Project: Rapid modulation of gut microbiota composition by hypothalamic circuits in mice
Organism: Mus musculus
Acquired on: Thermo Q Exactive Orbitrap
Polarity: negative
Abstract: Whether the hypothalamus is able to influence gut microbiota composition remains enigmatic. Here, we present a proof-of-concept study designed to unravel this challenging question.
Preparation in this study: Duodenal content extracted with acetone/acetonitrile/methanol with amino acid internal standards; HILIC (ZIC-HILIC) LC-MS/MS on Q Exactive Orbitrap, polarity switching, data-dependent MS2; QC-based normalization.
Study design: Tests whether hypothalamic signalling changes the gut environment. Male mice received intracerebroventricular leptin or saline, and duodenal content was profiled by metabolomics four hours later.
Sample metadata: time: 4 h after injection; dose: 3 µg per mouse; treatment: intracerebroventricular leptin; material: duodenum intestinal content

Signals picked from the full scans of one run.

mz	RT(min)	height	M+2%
774.5474	6.45	3.6e5	22
216.0995	6.45	3.0e5	-
90.9805	6.45	1.5e5	-
772.5320	6.45	9.3e4	-
534.2374	6.45	6.4e4	-
194.1042	6.45	4.2e4	-
394.1541	6.45	3.7e4	-
305.0450	6.45	2.4e4	-
223.0466	6.45	2.3e4	-
189.0049	6.50	8.6e5	-
508.2218	6.50	7.4e5	-
746.5141	6.50	7.0e5	23
750.5480	6.50	4.0e5	-
168.9822	6.50	2.4e5	-
222.0810	6.50	2.1e5	-
80.9655	6.50	1.9e5	-
192.0346	6.50	9.1e4	-
778.5776	6.50	7.5e4	-
522.2372	6.50	5.9e4	-
790.5413	6.56	4.5e5	16
722.5147	6.56	4.5e5	-
788.5255	6.56	1.2e5	-
762.5110	6.62	3.5e5	-
764.5263	6.62	3.1e5	-
885.5512	6.62	2.0e5	-
545.2779	6.62	1.0e5	-
738.5090	6.67	6.6e5	-
752.5601	6.67	7.0e4	-
740.5234	6.73	4.4e5	-
80.9656	6.73	2.9e5	-
857.5214	6.73	1.9e5	-
714.5088	6.78	7.2e5	-
91.0126	6.78	5.9e4	-
91.0015	6.84	7.2e5	-
833.5187	6.89	7.4e5	-
861.5520	6.89	4.8e5	-
79.9531	6.89	5.2e4	-
513.9690	6.95	2.4e5	-
514.3812	6.95	1.4e5	-
79.9549	6.95	4.7e4	-
515.3198	7.00	8.3e5	-
128.8252	7.00	5.3e5	-
514.5925	7.00	3.8e5	-
91.9911	7.00	3.5e5	-
496.2707	7.00	2.0e5	-
271.1276	7.00	1.2e5	-
79.9567	7.00	8.7e4	-
723.4803	7.05	3.7e5	-
91.0270	7.05	1.6e5	-
706.3134	7.11	4.7e5	-
229.0068	7.11	2.5e5	-
409.2358	7.11	6.9e4	-
112.9891	7.16	7.6e5	-
132.8691	7.16	7.1e5	-
325.0412	7.16	6.7e5	-
85.0300	7.16	5.0e5	-
134.8664	7.16	3.4e5	-
281.0512	7.16	3.4e5	-
182.9827	7.16	2.4e5	-
171.0786	7.16	1.6e5	-
83.0142	7.16	1.4e5	-
112.0529	7.16	1.2e5	-
100.0131	7.16	1.1e5	-
337.0410	7.16	1.1e5	-
121.0308	7.16	1.0e5	-
204.0341	7.16	5.1e4	-
358.0450	7.22	9.2e5	-
221.0307	7.22	7.7e5	-
228.9822	7.22	1.4e5	-
393.0646	7.22	1.2e5	-
218.9654	7.22	9.4e4	-
183.0005	7.22	8.3e4	-
84.9912	7.22	6.8e4	-
131.0725	7.22	6.8e4	-
222.7652	7.27	6.4e5	-
834.5296	7.27	4.9e5	-
224.7633	7.27	4.6e5	-
178.8162	7.27	4.4e5	-
541.2648	7.27	2.7e5	-
220.7672	7.27	2.5e5	-
176.8182	7.27	2.4e5	-
328.2242	7.27	2.2e5	-
182.9809	7.27	2.1e5	-
418.0273	7.27	1.9e5	-
180.8139	7.27	1.9e5	-
178.9782	7.27	8.5e4	-
215.0024	7.27	6.2e4	-
79.9571	7.27	5.6e4	-
293.1760	7.27	5.1e4	-
194.1042	7.27	4.5e4	-
126.9236	7.33	7.0e5	-
124.9256	7.33	6.3e5	-
187.0386	7.33	5.4e5	-
214.0575	7.33	3.1e5	-
428.0134	7.33	2.9e5	-
254.9332	7.33	2.3e5	-
252.9356	7.33	2.3e5	-
401.0012	7.33	1.5e5	-
228.9722	7.33	1.4e5	-
260.9802	7.33	1.3e5	-
134.0009	7.33	8.5e4	-
124.0417	7.33	3.8e4	-
136.0163	7.33	2.9e4	-
303.0501	7.38	7.4e5	-
305.0468	7.38	3.0e5	-
249.0074	7.38	2.8e5	-
782.3677	7.38	2.0e5	-
200.9954	7.38	2.0e5	-
78.9167	7.38	1.3e5	-
177.0418	7.38	9.5e4	-
146.0188	7.38	6.5e4	-
168.9821	7.38	5.5e4	-
110.0260	7.38	4.4e4	-
302.0067	7.43	3.4e5	-
210.0448	7.43	3.0e5	-
139.0083	7.43	2.8e5	-
300.0090	7.43	2.6e5	-
80.9655	7.43	2.1e5	-
152.9875	7.43	9.7e4	-
118.0061	7.43	8.8e4	-
182.0467	7.43	5.2e4	-
162.8951	7.43	3.4e4	-
132.8689	7.49	5.7e5	-
256.0593	7.49	5.0e5	-
503.1779	7.49	2.9e5	-
220.0831	7.49	2.9e5	-
124.9562	7.49	1.5e5	-
241.9801	7.49	1.2e5	-
383.0470	7.49	1.1e5	-
183.0051	7.49	1.0e5	-
90.9954	7.49	9.8e4	-
162.9836	7.49	8.9e4	-
144.9929	7.49	8.8e4	-
161.0103	7.49	8.6e4	-
144.0678	7.49	8.1e4	-
187.0985	7.49	7.6e4	-
117.0571	7.49	7.5e4	-
145.0630	7.49	6.3e4	-
205.0360	7.49	5.7e4	-
126.0209	7.49	5.6e4	-
110.0009	7.49	5.2e4	-
166.0521	7.49	4.6e4	-
155.0473	7.49	3.6e4	-
236.0051	7.55	9.0e5	-
149.0465	7.55	7.9e5	-
128.9343	7.55	7.5e5	-
86.0001	7.55	7.4e5	-
154.9997	7.55	7.2e5	-
160.0449	7.55	6.0e5	-
135.9721	7.55	5.1e5	-
250.0027	7.55	4.6e5	-
207.9947	7.55	4.1e5	-
318.9631	7.55	3.7e5	-
208.9864	7.55	3.2e5	-
73.0296	7.55	2.3e5	-
83.0255	7.55	2.2e5	-
360.1962	7.55	1.9e5	-
338.9723	7.55	1.7e5	-
258.0560	7.55	1.7e5	-
222.0270	7.55	1.4e5	-
133.0206	7.55	1.3e5	-
190.0552	7.55	1.3e5	-
130.9312	7.55	1.3e5	-
212.0418	7.55	1.1e5	-
185.0232	7.55	1.1e5	-
73.9708	7.55	1.1e5	-
126.9062	7.55	1.1e5	-
263.0406	7.55	1.0e5	-
160.0627	7.55	9.7e4	-
183.0012	7.55	8.9e4	-
113.0006	7.55	8.9e4	-
138.0208	7.55	8.6e4	-
94.0054	7.55	7.9e4	-
84.0096	7.55	7.3e4	-
178.0520	7.55	7.2e4	-
137.0368	7.55	7.1e4	-
100.0049	7.55	6.7e4	-
96.9611	7.55	6.7e4	-
137.0256	7.55	6.4e4	-
164.0477	7.55	5.8e4	-
134.0372	7.55	5.7e4	-
194.0828	7.55	5.7e4	-
705.3190	7.55	5.4e4	-
122.0260	7.55	5.3e4	-
156.0675	7.55	4.2e4	-
187.0202	7.55	4.1e4	-
322.9571	7.55	3.9e4	-
253.1445	7.55	3.8e4	-
159.0319	7.55	3.5e4	-
68.9958	7.60	7.5e5	-
71.0139	7.60	5.3e5	-
620.2938	7.60	4.8e5	-
297.0463	7.60	3.6e5	-
169.0517	7.60	2.8e5	-
166.9947	7.60	2.6e5	-
320.9600	7.60	2.3e5	-
182.9980	7.60	2.2e5	-
254.0208	7.60	2.1e5	-
72.9933	7.60	1.0e5	-
139.0049	7.60	7.6e4	-
172.0266	7.60	7.6e4	-
325.2386	7.60	7.5e4	-
218.1037	7.60	7.2e4	-
232.9320	7.60	7.1e4	-
327.2332	7.60	6.8e4	-
91.0171	7.60	6.1e4	-
165.0316	7.60	5.6e4	-
136.0527	7.60	4.1e4	-
595.2885	7.65	7.3e5	-
134.8664	7.65	7.3e5	-
136.8644	7.65	3.9e5	-
305.0124	7.65	3.8e5	-
498.2889	7.65	3.6e5	-
103.0048	7.65	1.5e5	-
96.0099	7.65	1.2e5	-
340.2246	7.65	1.2e5	-
116.9084	7.65	8.1e4	-
138.0320	7.65	7.8e4	-
118.9054	7.65	7.3e4	-
82.9465	7.65	6.9e4	-
153.0317	7.65	6.1e4	-
375.2756	7.65	4.8e4	-
183.0557	7.65	4.2e4	-
227.1407	7.71	7.2e5	-
281.0513	7.71	6.7e5	-
192.0346	7.71	4.1e5	-
155.8752	7.71	2.6e5	-
413.2771	7.71	2.3e5	-
202.1092	7.71	2.0e5	-
172.0990	7.71	1.7e5	-
399.2754	7.71	1.5e5	-
766.5423	7.71	7.2e4	-
237.0087	7.71	6.1e4	-
367.0522	7.76	8.2e5	-
204.1247	7.76	5.1e5	-
131.0361	7.76	3.5e5	-
210.9838	7.76	2.6e5	-
103.0410	7.76	1.6e5	-
157.8730	7.76	1.3e5	-
130.0885	7.76	9.4e4	-
138.8613	7.76	9.3e4	-
121.0056	7.76	8.1e4	-
289.0676	7.76	8.0e4	-
239.0776	7.76	7.5e4	-
117.0227	7.76	6.7e4	-
150.0501	7.76	6.2e4	-
115.0414	7.76	5.4e4	-
174.0179	7.82	8.2e5	-
234.0082	7.82	7.2e5	-
302.9680	7.82	5.7e5	-
87.0094	7.82	5.4e5	-
304.9650	7.82	4.0e5	-
690.3196	7.82	3.7e5	-
336.9290	7.82	2.7e5	-
321.0464	7.82	2.5e5	-
569.0975	7.82	2.2e5	-
273.0201	7.82	2.0e5	-
276.0359	7.82	1.8e5	-
91.9909	7.82	1.3e5	-
154.0157	7.82	1.3e5	-
127.0050	7.82	1.2e5	-
144.0032	7.82	1.1e5	-
313.2384	7.82	7.8e4	-
467.3011	7.82	6.7e4	-
571.2891	7.87	8.4e5	-
184.9590	7.87	7.6e5	-
220.0831	7.87	5.5e5	-
113.0258	7.87	3.1e5	-
207.0517	7.87	2.7e5	-
91.0282	7.87	2.4e5	-
66.0097	7.87	2.2e5	-
124.0165	7.87	9.3e4	-
279.0355	7.87	9.3e4	-
166.0155	7.87	7.6e4	-
150.9926	7.87	6.5e4	-
156.0060	7.87	5.6e4	-
453.3049	7.87	5.2e4	-
144.0314	7.87	4.5e4	-
63.9926	7.87	4.4e4	-
255.0114	7.87	3.7e4	-
485.1120	7.92	8.5e5	-
283.0782	7.92	6.7e5	-
68.9959	7.92	6.3e5	-
399.2615	7.92	3.3e5	-
190.9294	7.92	3.0e5	-
91.0272	7.92	2.9e5	-
245.9843	7.92	2.7e5	-
124.9562	7.92	1.2e5	-
183.0053	7.92	8.5e4	-
250.0391	7.92	7.4e4	-
109.0420	7.92	6.5e4	-
231.9319	7.98	8.2e5	-
80.9653	7.98	7.7e5	-
71.0139	7.98	6.5e5	-
256.0594	7.98	4.4e5	-
140.9873	7.98	2.5e5	-
326.2085	7.98	2.2e5	-
229.0060	7.98	1.4e5	-
258.0560	7.98	1.3e5	-
161.0104	7.98	1.2e5	-
125.0368	7.98	7.7e4	-
134.0009	7.98	6.9e4	-
122.0261	7.98	5.4e4	-
140.0365	7.98	4.2e4	-
155.0109	8.03	4.1e5	-
171.1148	8.03	1.7e5	-
146.9398	8.03	1.0e5	-
89.0220	8.03	7.1e4	-
178.9782	8.03	6.9e4	-
852.5782	8.09	3.8e5	-
82.9614	8.09	3.0e5	-
542.3186	8.09	2.7e4	-
411.2615	8.14	1.7e5	-
150.0241	8.14	1.5e5	-
327.0950	8.14	2.2e4	-
93.0088	8.20	8.9e5	-
385.2458	8.20	6.9e5	-
255.0722	8.20	1.7e5	-
348.1930	8.20	1.5e5	-
78.9862	8.20	1.9e4	-
627.3741	8.26	7.9e5	-
161.0466	8.26	3.7e5	-
514.3236	8.26	1.9e5	-
143.0361	8.26	1.8e5	-
256.0938	8.26	1.0e5	-
346.1986	8.26	7.2e4	-
471.2821	8.26	5.2e4	-
431.2315	8.26	4.9e4	-
61.9883	8.31	6.7e5	-
397.2459	8.31	5.4e5	-
358.1985	8.31	3.0e5	-
475.2560	8.31	2.8e5	-
441.2722	8.31	2.2e5	-
372.2143	8.31	2.1e5	-
173.0962	8.31	9.4e4	-
470.2984	8.31	5.8e4	-
406.1984	8.31	3.6e4	-
344.2194	8.36	7.9e5	-
213.1251	8.36	7.5e5	-
332.1651	8.36	3.3e5	-
293.1505	8.36	2.9e5	-
313.1769	8.36	1.7e5	-
429.2722	8.36	1.0e5	-
248.1140	8.42	7.3e5	-
334.1773	8.42	5.3e5	-
188.0937	8.42	5.1e5	-
144.1041	8.42	5.0e5	-
182.0131	8.42	9.8e4	-
528.2825	8.42	7.6e4	-
91.0230	8.42	4.7e4	-
162.0573	8.42	3.6e4	-
592.2256	8.47	4.3e5	-
68.9957	8.47	4.0e5	-
186.0725	8.47	2.0e5	-
455.2470	8.47	1.9e5	-
778.5631	8.47	1.5e5	-
229.0062	8.47	1.1e5	-
140.0114	8.47	7.1e4	-
184.0754	8.52	7.3e5	-
238.1299	8.52	5.7e5	-
137.1057	8.52	4.4e5	-
211.0940	8.52	2.6e5	-
194.1119	8.52	2.6e5	-
176.0938	8.52	2.1e5	-
440.2510	8.52	1.2e5	-
229.0039	8.52	9.5e4	-
497.0751	8.52	7.3e4	-
134.0009	8.52	6.8e4	-
94.0121	8.52	3.6e4	-
182.9227	8.52	2.9e4	-
141.0318	8.52	2.7e4	-
427.2562	8.58	8.7e5	-
220.0831	8.58	8.6e5	-
383.2300	8.58	7.5e5	-
140.9873	8.58	7.1e5	-
415.2560	8.58	6.8e5	-
357.2145	8.58	6.7e5	-
237.0255	8.58	6.3e5	-
261.1241	8.58	6.0e5	-
129.0207	8.58	5.6e5	-
101.0255	8.58	5.2e5	-
412.2201	8.58	5.0e5	-
255.0721	8.58	4.8e5	-
99.0096	8.58	4.7e5	-
120.0137	8.58	3.5e5	-
112.0529	8.58	3.3e5	-
187.1096	8.58	3.3e5	-
527.3187	8.58	3.0e5	-
262.1292	8.58	2.9e5	-
454.2671	8.58	2.7e5	-
276.0176	8.58	2.5e5	-
486.2927	8.58	2.4e5	-
111.0101	8.58	2.3e5	-
85.0300	8.58	1.7e5	-
456.2824	8.58	1.6e5	-
461.2408	8.58	1.6e5	-
362.1750	8.58	1.5e5	-
557.3310	8.58	1.4e5	-
405.2142	8.58	1.4e5	-
500.3089	8.58	1.3e5	-
